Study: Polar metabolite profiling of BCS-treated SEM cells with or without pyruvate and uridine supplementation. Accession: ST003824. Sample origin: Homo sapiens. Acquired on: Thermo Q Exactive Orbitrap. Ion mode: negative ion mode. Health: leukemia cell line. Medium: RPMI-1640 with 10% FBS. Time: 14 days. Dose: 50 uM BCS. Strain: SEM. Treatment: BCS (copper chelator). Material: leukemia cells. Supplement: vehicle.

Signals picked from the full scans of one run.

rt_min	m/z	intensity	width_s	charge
6.81	197.996	1.4e5	23	-
6.81	398.968	1.4e5	6	-
6.81	185.082	8.5e4	26	-
6.81	153.990	8.4e4	11	-
6.81	261.980	8.3e4	5	-
6.81	137.104	8.1e4	27	-
6.81	118.041	7.6e4	29	-
6.81	153.988	7.0e4	6	-
6.81	245.039	5.9e4	6	-
6.84	144.111	9.5e4	20	-
6.84	335.038	6.9e4	8	-
6.86	197.994	9.7e4	18	-
6.86	200.174	6.4e4	9	-
6.86	127.076	5.9e4	21	-
6.89	112.988	7.2e5	9	-
6.89	122.025	2.5e5	14	-
6.89	154.003	8.7e4	15	-
6.91	307.988	6.5e5	3	-
6.91	260.992	3.8e5	3	-
6.91	394.924	3.1e5	6	-
6.91	395.020	3.0e5	6	-
6.91	276.987	2.0e5	3	-
6.91	586.992	2.0e5	3	-
6.91	395.008	1.8e5	6	-
6.91	398.958	1.7e5	3	-
6.91	229.986	1.7e5	3	-
6.91	275.980	8.3e4	3	-
6.91	394.764	7.8e4	5	-
6.92	185.118	6.1e4	23	-
6.94	197.977	1.2e5	8	-
6.94	134.046	6.8e4	24	-
6.97	111.009	1.1e6	9	-
6.99	203.023	6.9e4	15	-
6.99	334.995	6.7e4	9	-
6.99	182.988	6.0e4	18	-
7.01	260.992	3.0e5	3	-
7.01	586.992	1.3e5	4	1
7.02	229.986	3.0e5	3	-
7.02	812.923	2.6e5	5	-
7.02	276.987	2.2e5	3	-
7.02	151.981	7.6e4	9	-
7.02	273.976	6.7e4	3	-
7.02	159.066	6.5e4	24	-
7.04	144.002	1.1e5	29	-
7.04	100.004	8.4e4	26	-
7.04	509.033	7.1e4	20	1
7.07	365.036	1.1e6	17	1
7.07	112.988	7.1e5	11	-
7.07	347.026	5.9e5	14	1
7.07	122.025	2.1e5	8	-
7.07	135.971	1.3e5	75	-
7.07	141.017	1.0e5	21	-
7.07	124.988	8.5e4	27	-
7.07	206.030	7.6e4	24	-
7.07	146.025	7.5e4	26	-
7.07	103.003	6.7e4	24	-
7.09	356.998	1.9e5	19	1
7.09	364.052	1.4e5	11	-
7.09	121.029	9.1e5	141	1
7.09	226.996	3.9e5	15	-
7.09	115.040	3.1e5	110	-
7.09	228.993	1.3e5	9	-
7.09	175.013	8.8e4	26	-
7.09	390.982	7.4e4	9	-
7.09	213.186	6.8e4	17	-
7.09	200.174	6.0e4	9	-
7.12	260.992	5.7e5	3	-
7.12	201.025	4.2e5	24	-
7.12	355.052	3.6e5	7	-
7.12	276.987	3.3e5	5	-
7.12	350.975	2.9e5	3	-
7.12	337.041	1.3e5	9	-
7.12	166.014	1.2e5	27	-
7.12	131.023	6.2e4	15	-
7.15	320.062	1.1e6	3	1
7.15	129.038	9.9e5	5	-
7.15	302.052	8.4e5	5	1
7.15	338.072	1.6e5	4	-
7.15	217.083	8.8e4	8	-
7.15	154.995	8.8e4	6	-
7.15	109.040	7.3e4	21	-
7.17	386.972	4.5e5	9	-
7.17	323.062	3.8e5	11	1
7.17	555.003	1.5e5	4	-
7.17	752.976	9.3e5	7	1
7.17	120.999	8.7e5	5	-
7.17	349.052	6.6e5	6	1
7.17	189.004	5.6e5	42	-
7.17	340.991	4.7e5	5	1
7.17	782.949	3.4e5	9	-
7.17	291.008	3.2e5	8	-
7.17	774.960	2.2e5	7	-
7.17	108.003	1.7e5	9	-
7.17	331.042	1.3e5	6	-
7.17	651.092	1.2e5	7	1
7.17	163.061	1.2e5	9	-
7.17	153.990	1.1e5	8	-
7.17	111.020	9.5e4	23	-
7.17	152.035	9.1e4	24	-
7.17	344.040	9.1e4	9	-
7.17	351.960	8.3e4	6	-
7.17	342.983	7.5e4	7	-
7.17	247.046	6.5e4	10	-
7.17	442.968	6.1e4	4	-
7.19	378.988	4.7e5	8	-
7.19	364.954	3.6e5	9	-
7.19	231.051	3.3e5	10	-
7.19	557.019	3.0e5	8	1
7.19	364.930	2.0e5	9	-
7.19	381.969	1.9e5	9	-
7.19	439.045	1.1e5	6	-
7.19	505.002	7.6e4	7	-
7.19	335.059	6.6e4	56	-
7.20	249.061	1.3e6	9	1
7.20	101.024	1.1e6	47	-
7.20	730.991	8.3e5	6	1
7.20	203.019	2.8e5	9	-
7.20	189.040	2.1e5	9	-
7.20	389.013	2.0e5	6	-
7.20	207.051	1.9e5	21	-
7.20	153.991	1.9e5	10	-
7.20	744.988	1.7e5	7	-
7.20	187.025	1.6e5	9	-
7.20	74.025	1.4e5	10	-
7.20	293.051	1.4e5	5	-
7.20	153.067	1.3e5	10	-
7.20	201.113	1.3e5	18	-
7.20	124.991	1.1e5	7	-
7.20	129.032	1.1e5	8	-
7.20	768.948	1.1e5	6	-
7.20	145.051	1.1e5	29	-
7.20	319.078	9.2e4	6	-
7.20	523.021	8.9e4	7	-
7.20	149.045	8.0e4	9	-
7.20	256.046	7.3e4	9	-
7.20	402.946	6.4e4	7	-
7.20	284.041	6.3e4	6	-
7.21	595.975	1.4e5	6	-
7.21	395.007	1.0e5	12	-
7.21	549.968	6.2e4	9	-
7.21	571.016	5.9e4	8	-
7.22	172.025	1.4e6	10	-
7.22	120.999	8.8e5	6	-
7.22	593.959	7.3e5	8	1
7.22	142.014	3.8e5	10	-
7.22	122.007	3.0e5	9	-
7.22	141.019	2.8e5	31	-
7.22	280.068	2.5e5	9	-
7.22	91.249	2.3e5	9	-
7.22	368.983	2.1e5	9	-
7.22	116.035	2.1e5	13	-
7.22	153.992	2.1e5	6	-
7.22	334.989	2.0e5	9	-
7.22	126.020	1.9e5	10	-
7.22	333.046	1.9e5	6	-
7.22	275.021	1.4e5	7	-
7.22	564.008	1.4e5	6	-
7.22	154.996	1.3e5	7	-
7.22	244.007	1.1e5	3	-
7.22	144.030	1.1e5	62	-
7.22	275.041	1.1e5	9	-
7.22	143.035	1.0e5	6	-
7.22	131.071	9.5e4	22	-
7.22	387.975	9.1e4	7	-
7.22	273.072	7.7e4	12	-
7.22	345.023	6.2e4	10	-
7.22	118.014	5.9e4	6	-
7.24	565.005	5.6e5	6	1
7.24	294.993	3.5e5	12	-
7.24	292.011	2.9e5	6	-
7.24	407.027	9.4e4	7	-
7.24	304.067	8.9e4	7	-
7.24	318.051	7.5e4	6	-
7.24	535.980	6.3e4	8	-
7.24	409.043	1.1e6	21	-
7.24	518.962	1.0e6	9	1
7.24	229.986	9.2e5	3	-
7.24	586.991	9.1e5	5	1
7.24	126.905	6.1e5	10	-
7.24	150.002	5.6e5	9	-
7.24	350.976	5.4e5	4	-
7.24	260.992	4.3e5	4	-
7.24	406.992	3.7e5	4	1
7.24	408.047	3.1e5	4	-
7.24	319.048	3.1e5	5	-
7.24	276.987	3.0e5	4	-
7.24	493.063	2.9e5	7	1
7.24	363.038	2.6e5	7	-
7.24	171.066	2.6e5	10	-
7.24	318.932	2.4e5	7	-
7.24	579.001	2.1e5	9	1
7.24	425.003	2.1e5	8	-
7.24	108.003	1.9e5	45	-
7.24	114.019	1.7e5	13	-
7.24	416.946	1.7e5	6	-
7.24	373.021	1.5e5	13	-
7.24	288.975	1.2e5	9	-
7.24	161.045	1.1e5	9	-
7.24	407.063	1.1e5	6	-
7.24	201.981	1.1e5	13	-
7.24	241.035	1.1e5	6	-
7.24	159.030	1.1e5	16	-
7.24	533.983	1.1e5	9	-
7.24	625.950	1.0e5	7	-
7.24	389.819	9.9e4	6	-
7.24	293.996	8.6e4	15	-
7.24	375.037	7.8e4	7	-
7.24	492.067	7.3e4	7	-
7.24	389.052	6.8e4	10	-
7.24	422.062	6.7e4	11	-
7.24	291.035	6.5e4	21	-
7.24	199.097	6.5e4	15	-
7.26	241.020	7.2e5	7	-
7.26	270.101	1.7e5	7	-
7.27	152.996	1.1e6	9	-
7.27	115.003	4.9e5	12	-
7.27	197.030	4.7e5	7	-
7.27	367.006	3.7e5	21	-
7.27	151.026	2.6e5	7	-
7.27	274.480	1.6e5	6	-
7.27	485.077	1.4e5	6	-
7.27	183.987	1.1e5	24	-
7.27	197.045	1.1e5	9	-
7.27	158.127	1.1e5	57	-
7.27	296.476	1.1e5	8	-
7.27	259.130	7.1e4	3	-
7.27	378.031	6.1e4	12	-
7.29	405.028	4.7e5	7	1
7.29	423.059	2.6e5	16	1
7.29	410.046	1.6e5	15	-
7.29	219.014	1.3e5	13	-
7.29	502.980	1.1e5	9	-
7.29	228.996	9.1e4	7	-
7.29	431.094	9.0e4	10	-
7.31	298.003	8.9e4	9	-
7.32	85.029	1.3e6	21	-
7.32	350.975	7.2e5	6	1
7.32	275.979	4.7e5	4	-
7.32	245.039	4.3e5	9	1
7.32	124.022	3.5e5	57	-
7.32	71.014	3.2e5	15	-
7.32	321.985	1.5e5	10	-
7.32	197.977	1.3e5	29	-
7.32	363.996	1.2e5	6	-
7.32	387.821	1.1e5	8	-
7.32	137.024	9.3e4	74	-
7.32	278.013	8.9e4	7	-
7.32	507.034	8.0e4	8	-
7.32	336.987	7.7e4	7	-
7.32	525.044	6.5e4	12	-
7.32	269.039	6.1e4	6	-
7.32	368.010	5.9e4	15	-
7.34	381.989	1.0e5	28	-
7.34	277.994	9.6e4	6	-
7.34	382.982	6.8e4	21	-
7.34	242.028	1.3e6	9	1
7.34	229.986	1.1e6	6	1
7.34	120.070	9.7e5	7	-
7.34	275.013	9.1e5	6	-
7.34	135.030	8.6e5	22	-
7.34	260.993	5.2e5	4	-
7.34	276.987	3.8e5	4	-
7.34	426.937	3.5e5	4	-
7.34	228.012	3.3e5	3	-
7.34	273.976	2.8e5	4	-
7.34	122.025	2.0e5	62	-
7.34	265.056	1.9e5	11	-
7.34	261.980	1.9e5	4	-
7.34	245.015	1.3e5	4	-
7.34	232.973	1.1e5	4	-
7.34	343.029	1.0e5	9	-
7.34	129.024	1.0e5	9	-
7.34	319.987	7.3e4	9	-
7.34	274.056	6.3e4	6	-
7.36	305.051	7.9e4	13	-
7.37	586.992	9.3e5	5	-
7.37	380.986	7.6e5	24	-
7.37	105.019	7.3e5	6	-
7.37	303.974	2.9e5	6	-
7.37	390.048	2.4e5	22	-
7.37	332.062	2.3e5	3	-
7.37	416.946	1.9e5	4	-
7.37	170.008	1.8e5	51	-
7.37	372.971	1.8e5	17	1
7.37	182.999	1.7e5	21	-
7.37	197.996	1.5e5	7	-
7.37	166.014	1.1e5	59	-
7.37	135.945	1.1e5	12	-
7.37	588.991	1.1e5	4	-
7.37	608.974	1.0e5	7	-
7.37	395.175	8.6e4	6	-
7.37	125.006	7.3e4	16	-
7.37	86.033	6.6e4	7	-
7.39	379.978	1.8e5	26	-
7.39	460.077	1.8e5	15	-
7.39	215.020	1.6e5	7	-
7.39	213.186	8.2e4	54	-
7.41	461.074	6.5e5	18	1
7.42	151.061	4.3e5	15	-
7.42	355.052	1.3e5	13	-
7.42	531.116	7.2e4	13	-
7.42	118.041	6.8e4	50	-
7.42	298.047	6.7e4	49	-
7.42	177.092	6.4e4	6	-
7.42	118.014	6.4e4	6	-
7.42	132.030	6.3e4	35	-
7.42	250.065	6.1e4	12	-
7.44	365.036	1.8e5	36	-
7.44	171.030	7.7e5	25	-
7.44	136.040	2.0e5	140	-
7.44	223.028	2.0e5	47	-
7.44	303.035	1.4e5	18	-
7.44	259.046	1.4e5	42	-
7.44	185.082	1.1e5	56	-
7.44	134.046	8.5e4	33	-
7.44	158.003	6.7e4	7	-
7.44	207.051	6.0e4	13	-
7.44	200.174	5.9e4	13	-
7.47	135.030	1.1e6	12	-
7.47	350.975	8.9e5	3	1
7.47	143.108	8.4e5	85	1
7.47	586.992	4.6e5	4	1
7.47	260.992	4.2e5	4	1
7.47	426.937	4.1e5	4	-
7.47	110.991	3.8e5	6	-
7.47	106.996	3.0e5	47	-
7.47	101.061	2.8e5	59	-
7.47	276.987	2.8e5	4	-
7.47	275.979	2.6e5	3	-
7.47	303.974	2.6e5	3	-
7.47	273.976	2.4e5	4	-
7.47	625.951	2.2e5	4	1
7.47	164.989	2.0e5	25	-
7.47	228.013	1.7e5	4	-
7.47	416.946	1.7e5	6	-
7.47	197.977	1.4e5	15	-
7.47	321.985	1.4e5	4	-
7.47	168.984	1.2e5	7	-
7.47	261.980	1.2e5	4	-
7.47	232.974	1.1e5	4	-
7.47	398.957	1.1e5	3	-
7.47	242.981	9.7e4	3	-
7.47	584.976	9.0e4	6	-
7.47	129.030	8.2e4	44	-
7.47	277.994	7.5e4	4	-
7.47	228.205	7.5e4	4	-
7.47	227.005	7.1e4	3	-
7.47	287.058	7.0e4	12	-
7.47	185.969	6.8e4	6	-
7.47	594.978	6.4e4	3	-
7.47	135.986	6.0e4	13	-
7.49	305.032	2.5e5	13	1
7.49	304.036	6.3e4	15	-
7.49	99.009	9.9e5	9	-
7.49	75.009	9.7e5	28	-
7.49	187.097	3.5e5	25	-
7.49	297.047	3.4e5	46	-
7.49	169.000	1.1e5	45	-
7.49	113.024	1.1e5	59	-
7.51	549.986	5.9e4	17	-
7.52	123.015	6.4e5	47	1
7.52	347.025	2.6e5	33	-
7.52	476.085	1.3e5	13	-
7.52	487.093	1.3e5	16	-
7.52	197.996	1.3e5	9	-
7.52	356.998	1.1e5	33	-
7.52	453.088	9.8e4	16	1
7.52	434.912	9.7e4	8	1
7.52	469.083	9.5e4	18	-
7.52	423.039	8.8e4	48	-
7.52	375.074	8.5e4	12	-
7.52	323.043	7.8e4	13	-
7.52	141.092	7.5e4	10	-
7.52	478.087	7.2e4	8	-
7.52	221.030	6.6e4	26	-
7.54	112.988	5.6e5	16	-
7.54	168.008	1.7e5	41	-
7.54	398.057	8.3e4	11	-
7.57	206.030	1.1e6	30	1
7.57	406.043	4.5e5	25	-
7.57	479.084	2.4e5	16	-
7.57	149.045	1.5e5	20	-
7.57	254.015	1.5e5	24	-
7.57	320.043	6.9e4	9	-
7.57	191.010	6.0e4	11	-
7.59	425.056	1.0e5	15	-
7.59	229.986	5.6e5	3	-
7.59	350.975	3.1e5	3	-
7.59	93.034	1.8e5	48	-
7.59	189.090	1.5e5	12	-
7.59	275.979	1.1e5	5	-
7.59	249.149	1.0e5	42	-
7.59	135.945	9.8e4	38	-
7.59	152.981	7.5e4	29	-
7.59	93.019	6.5e4	27	-
7.59	158.987	6.4e4	8	-
7.59	135.045	6.3e4	6	-
7.61	405.047	1.2e5	25	-
7.61	424.054	1.2e5	22	-
7.62	162.041	2.2e5	53	-
